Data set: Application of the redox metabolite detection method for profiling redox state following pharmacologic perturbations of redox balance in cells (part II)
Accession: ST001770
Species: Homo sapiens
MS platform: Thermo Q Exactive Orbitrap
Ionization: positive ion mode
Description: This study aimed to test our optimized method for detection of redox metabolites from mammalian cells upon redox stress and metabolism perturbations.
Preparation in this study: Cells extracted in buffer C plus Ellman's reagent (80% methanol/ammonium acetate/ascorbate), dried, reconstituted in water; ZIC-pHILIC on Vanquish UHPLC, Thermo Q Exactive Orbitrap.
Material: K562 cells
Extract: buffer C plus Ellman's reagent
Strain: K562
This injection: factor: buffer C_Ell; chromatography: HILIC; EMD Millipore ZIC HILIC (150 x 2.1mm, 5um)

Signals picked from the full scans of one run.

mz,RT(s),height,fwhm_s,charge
118.099,356,2.0e5,13,-
325.143,356,1.4e5,127,-
98.984,356,1.3e5,78,-
193.134,356,9.7e4,17,-
140.068,356,9.4e4,24,-
248.149,358,8.4e5,17,1
428.275,358,1.8e5,86,-
532.385,358,1.4e5,28,-
126.066,358,1.4e5,17,-
208.170,358,9.9e4,28,-
560.470,358,9.8e4,30,-
163.075,358,9.1e4,41,-
195.088,358,7.3e4,9,-
209.154,358,6.5e4,9,-
174.124,361,7.6e5,13,-
176.139,361,2.6e5,19,-
258.108,361,1.5e5,17,-
150.051,361,1.5e5,15,-
652.030,361,1.3e5,58,-
139.050,361,1.0e5,41,-
290.123,361,9.5e4,13,-
300.201,361,8.8e4,15,-
664.461,361,7.4e4,9,-
167.154,361,7.3e4,15,-
169.134,361,7.0e4,28,-
89.060,361,6.5e4,11,-
526.431,361,6.0e4,13,-
272.138,361,5.8e4,15,-
131.118,361,5.3e4,9,-
158.081,363,5.5e5,43,-
176.092,363,1.2e5,26,-
146.081,363,9.8e4,22,-
188.060,363,8.8e4,11,-
97.991,363,8.5e4,15,-
154.086,363,5.8e4,11,-
90.066,365,4.2e5,13,-
287.118,365,2.5e5,11,-
178.130,365,2.4e5,13,-
150.064,365,2.3e5,15,-
194.022,365,2.1e5,20,-
219.174,365,1.5e5,220,-
198.104,365,1.1e5,17,-
123.040,365,9.4e4,30,-
155.047,365,8.5e4,11,-
488.358,365,8.5e4,72,-
444.332,365,8.2e4,24,-
185.092,365,7.9e4,24,-
117.057,365,5.9e4,13,-
115.021,365,4.8e4,13,-
146.060,367,6.5e5,20,1
409.186,367,6.1e5,17,1
159.092,367,5.4e5,20,-
249.061,367,3.4e5,17,-
151.058,367,3.0e5,15,-
118.065,367,2.7e5,22,-
132.081,367,2.4e5,20,-
337.161,367,2.3e5,15,-
171.028,367,1.9e5,15,-
87.026,367,1.8e5,17,-
170.060,367,1.7e5,17,-
372.065,367,1.6e5,90,-
645.033,367,1.6e5,15,-
155.069,367,1.3e5,15,-
215.131,367,1.3e5,20,-
388.190,367,9.3e4,9,-
106.049,367,8.3e4,13,-
244.129,367,8.2e4,20,-
218.139,367,7.3e4,13,-
121.040,367,6.3e4,20,-
134.031,367,6.3e4,11,-
155.107,367,6.2e4,20,-
167.107,367,5.8e4,15,-
125.107,367,5.8e4,13,-
115.054,367,5.7e4,9,-
160.108,369,5.4e5,13,-
168.077,369,3.8e5,24,-
243.053,369,3.5e5,20,-
144.081,369,3.1e5,22,-
205.093,369,1.7e5,13,-
151.056,369,1.4e5,20,-
238.116,369,1.2e5,17,-
158.068,369,1.2e5,20,-
206.095,369,1.1e5,15,-
420.224,369,1.1e5,11,-
130.065,369,9.7e4,17,-
431.169,369,8.4e4,11,-
373.144,369,7.5e4,13,-
105.037,369,7.4e4,13,-
368.425,369,5.6e4,13,-
162.112,369,5.5e4,9,-
215.139,369,5.0e4,13,-
178.086,371,3.0e5,15,-
299.118,371,1.6e5,17,-
208.118,371,1.2e5,22,-
109.063,371,1.1e5,17,-
509.218,371,1.0e5,15,-
203.139,371,8.1e4,13,-
105.056,371,8.0e4,13,-
150.108,371,6.2e4,11,-
561.303,371,5.7e4,9,-
211.044,371,5.5e4,9,-
285.181,371,4.8e4,11,-
138.055,374,6.2e5,20,-
156.077,374,1.9e5,63,-
234.982,374,1.2e5,28,-
383.399,374,1.0e5,28,-
234.185,374,9.2e4,26,-
438.379,374,7.6e4,22,-
74.060,374,7.3e4,13,-
289.248,374,6.5e4,9,-
808.583,374,5.1e4,9,-
116.107,374,5.0e4,9,-
538.164,374,4.6e4,11,-
282.119,376,9.2e5,17,1
601.334,376,3.0e5,20,1
193.095,376,1.5e5,39,-
162.998,376,1.4e5,32,-
159.065,376,1.1e5,26,-
185.064,376,1.1e5,15,-
174.998,376,6.7e4,11,-
364.136,376,5.6e4,9,-
332.005,376,5.4e4,20,-
143.154,376,4.7e4,9,-
234.134,376,4.6e4,13,-
569.986,378,1.1e5,17,-
226.026,378,4.6e4,11,-
184.060,380,2.7e5,13,-
264.155,380,2.4e5,9,-
202.071,380,1.7e5,13,-
165.051,380,1.3e5,24,-
199.064,380,1.2e5,13,-
186.087,380,1.1e5,15,-
385.256,380,9.6e4,35,-
181.028,380,7.4e4,11,-
267.155,380,6.5e4,9,-
383.217,380,5.4e4,11,-
123.117,380,4.9e4,9,-
709.196,382,4.5e5,22,1
115.123,382,3.3e5,93,-
170.117,382,2.9e5,15,-
174.014,382,2.6e5,17,-
198.087,382,2.1e5,17,-
257.053,382,2.0e5,11,-
227.102,382,1.6e5,45,-
540.012,382,1.4e5,11,-
201.087,382,1.3e5,19,-
303.056,382,1.2e5,9,-
182.190,382,9.6e4,26,-
262.128,384,8.1e5,9,-
130.045,384,5.3e5,11,-
253.129,384,4.9e5,11,-
204.044,384,4.2e5,13,-
245.149,384,3.8e5,11,-
413.141,384,3.8e5,13,-
375.031,384,3.0e5,9,-
230.113,384,2.9e5,11,-
346.110,384,2.9e5,9,-
392.058,384,2.6e5,9,-
196.097,384,2.4e5,9,-
423.187,384,2.3e5,9,-
181.053,384,1.9e5,11,-
537.166,384,1.1e5,63,-
142.086,384,8.7e4,63,-
434.334,384,7.3e4,11,-
154.086,384,5.9e4,13,-
404.961,387,7.9e5,9,-
120.065,387,7.0e5,13,-
371.192,387,6.9e5,9,-
102.055,387,6.6e5,13,-
600.075,387,6.3e5,9,1
397.013,387,6.3e5,6,-
776.966,387,5.9e5,11,1
171.076,387,4.8e5,9,-
172.060,387,4.7e5,17,-
159.076,387,4.5e5,15,-
174.076,387,4.4e5,11,-
168.011,387,4.3e5,11,-
418.961,387,4.1e5,9,-
203.103,387,3.2e5,26,-
217.118,387,2.8e5,13,-
144.065,387,2.7e5,11,-
131.047,387,2.5e5,9,-
559.998,387,2.3e5,11,-
237.087,387,2.2e5,9,-
90.055,387,1.8e5,13,-
156.066,387,1.7e5,19,-
341.181,387,1.7e5,13,-
175.108,387,1.6e5,9,-
161.092,387,1.6e5,13,-
327.166,387,1.5e5,11,-
285.083,387,1.4e5,9,-
440.267,387,1.3e5,19,-
677.744,387,1.2e5,26,-
86.060,387,1.1e5,50,-
142.050,387,1.0e5,30,-
271.038,387,9.1e4,11,-
151.112,387,7.8e4,54,-
316.188,387,7.7e4,9,-
311.146,387,7.5e4,9,-
129.066,387,7.5e4,11,-
